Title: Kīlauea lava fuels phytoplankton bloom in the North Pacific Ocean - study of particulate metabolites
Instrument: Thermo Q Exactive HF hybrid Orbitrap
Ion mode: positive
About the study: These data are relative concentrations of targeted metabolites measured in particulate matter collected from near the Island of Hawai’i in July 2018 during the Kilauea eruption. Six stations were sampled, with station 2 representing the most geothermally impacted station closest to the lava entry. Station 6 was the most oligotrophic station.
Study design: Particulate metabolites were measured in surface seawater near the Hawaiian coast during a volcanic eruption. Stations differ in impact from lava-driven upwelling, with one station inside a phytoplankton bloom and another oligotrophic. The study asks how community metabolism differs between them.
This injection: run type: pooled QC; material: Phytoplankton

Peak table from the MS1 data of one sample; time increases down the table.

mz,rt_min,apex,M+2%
133.530,11.26,9.8e4,-
181.988,11.26,8.4e4,-
153.011,11.26,8.3e4,-
102.092,11.26,7.7e4,-
287.981,11.26,7.1e4,-
324.397,11.26,7.0e4,-
285.400,11.26,6.4e4,-
249.939,11.26,5.7e4,-
340.916,11.26,5.6e4,-
98.014,11.26,4.9e4,-
171.960,11.26,4.9e4,-
203.931,11.26,4.7e4,-
112.967,11.26,4.6e4,-
217.981,11.26,4.6e4,-
269.912,11.26,4.2e4,-
256.983,11.26,3.5e4,-
187.962,11.26,3.5e4,-
122.538,11.27,4.8e4,-
156.991,11.27,8.3e5,-
158.986,11.27,3.1e5,-
541.795,11.27,1.3e5,-
345.861,11.27,1.1e5,-
611.740,11.27,9.0e4,-
304.385,11.27,8.7e4,-
492.817,11.27,7.6e4,-
200.013,11.27,6.2e4,-
115.964,11.27,5.8e4,-
146.021,11.27,5.2e4,-
658.723,11.27,4.6e4,-
507.844,11.27,4.6e4,-
160.984,11.27,4.5e4,-
617.696,11.27,4.4e4,-
286.399,11.27,4.4e4,-
189.980,11.27,4.2e4,-
182.018,11.27,4.1e4,-
245.958,11.27,3.8e4,-
229.435,11.27,3.8e4,-
143.981,11.27,3.6e4,-
303.884,11.28,8.3e5,-
139.988,11.28,7.1e5,-
